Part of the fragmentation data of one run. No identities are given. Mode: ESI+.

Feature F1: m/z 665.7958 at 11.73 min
Product m/z | int
:-: | :-:
651.4242 | 100
651.7596 | 88
380.2421 | 82
409.2644 | 75
475.2839 | 75
423.2645 | 74
510.3204 | 72
525.3535 | 71
621.4033 | 61
389.2559 | 55
481.3026 | 53
438.7899 | 52
467.3050 | 51
371.2418 | 46
417.2441 | 46
563.3683 | 45

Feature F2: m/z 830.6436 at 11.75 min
Product m/z | int
:-: | :-:
830.6446 | 100
184.0743 | 6
827.5407 | 5
665.5071 | 4
644.4713 | 4
768.4626 | 3
828.5541 | 2
645.4719 | 2

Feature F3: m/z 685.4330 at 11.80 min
Product m/z | int
:-: | :-:
685.4329 | 100
609.3947 | 1

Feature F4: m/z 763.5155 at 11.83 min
Product m/z | int
:-: | :-:
101.0708 | 100
623.5025 | 39
624.5022 | 18
102.0730 | 8
354.2814 | 4
625.5084 | 4

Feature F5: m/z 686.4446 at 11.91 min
Product m/z | int
:-: | :-:
686.4471 | 100
670.7952 | 6
417.2464 | 5
423.2604 | 5
539.3445 | 5
671.1179 | 4
671.4409 | 4
591.3768 | 4
87.0413 | 3
533.3273 | 3
683.4280 | 3
510.8277 | 3
481.3044 | 3

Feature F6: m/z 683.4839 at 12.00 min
Product m/z | int
:-: | :-:
615.4940 | 100
616.4989 | 42
670.7849 | 7
617.5038 | 6
533.3300 | 5
467.8094 | 4

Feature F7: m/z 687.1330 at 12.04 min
Product m/z | int
:-: | :-:
687.1327 | 100
685.4270 | 22
616.4968 | 9
447.2934 | 5
617.4960 | 5
671.1110 | 4
670.7754 | 4
481.8063 | 4
623.5067 | 3
615.4951 | 3
621.4075 | 3
389.2523 | 3

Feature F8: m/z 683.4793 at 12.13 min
Product m/z | int
:-: | :-:
615.4938 | 100
616.4955 | 39
614.5452 | 16
617.4994 | 7
680.4933 | 7
90.9737 | 7
681.5443 | 6
679.4504 | 6
409.2760 | 5
115.9622 | 4

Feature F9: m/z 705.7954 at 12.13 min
Product m/z | int
:-: | :-:
705.7923 | 100
641.5061 | 51
642.5119 | 20
690.1272 | 8
690.4605 | 7
417.2379 | 6
394.2357 | 5
452.2839 | 5
539.3418 | 5
423.2582 | 5

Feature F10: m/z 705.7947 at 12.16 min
Product m/z | int
:-: | :-:
705.7968 | 100
641.5092 | 61
642.5121 | 18
690.4587 | 7
423.2625 | 4
481.3104 | 4
510.3176 | 3
690.1253 | 3
640.5639 | 3
475.2848 | 3

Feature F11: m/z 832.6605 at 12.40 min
Product m/z | int
:-: | :-:
832.6614 | 100
184.0722 | 6
830.5651 | 1
115.9649 | 1

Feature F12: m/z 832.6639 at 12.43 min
Product m/z | int
:-: | :-:
832.6622 | 100
184.0719 | 3

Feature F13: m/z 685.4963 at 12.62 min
Product m/z | int
:-: | :-:
617.5076 | 100
618.5146 | 41
619.5153 | 8
90.9782 | 7

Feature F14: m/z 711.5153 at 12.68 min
Product m/z | int
:-: | :-:
643.5252 | 100
644.5305 | 36
645.5312 | 11
90.9759 | 6

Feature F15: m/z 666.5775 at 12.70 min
Product m/z | int
:-: | :-:
666.5773 | 100
666.7729 | 4

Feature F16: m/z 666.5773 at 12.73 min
Product m/z | int
:-: | :-:
666.5782 | 100
666.4634 | 3
666.7685 | 3

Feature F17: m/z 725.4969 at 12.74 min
Product m/z | int
:-: | :-:
725.4928 | 100
685.4243 | 10
438.2877 | 6

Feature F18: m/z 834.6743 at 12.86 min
Product m/z | int
:-: | :-:
834.6801 | 100
184.0725 | 11
832.6594 | 2
831.5729 | 1

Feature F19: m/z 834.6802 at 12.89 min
Product m/z | int
:-: | :-:
834.6782 | 100
184.0722 | 17
832.6570 | 3
831.5763 | 2
832.5614 | 2

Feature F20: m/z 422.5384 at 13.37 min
Product m/z | int
:-: | :-:
131.0012 | 100
149.0112 | 73
282.9281 | 19
415.9683 | 13

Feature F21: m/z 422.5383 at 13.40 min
Product m/z | int
:-: | :-:
131.0023 | 100
149.0139 | 45
98.9763 | 14
112.9899 | 12

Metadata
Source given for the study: food metagenome
MS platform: maXis
Material: xxs trout (head 16)
Data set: GFOP - subsets - Qemistree
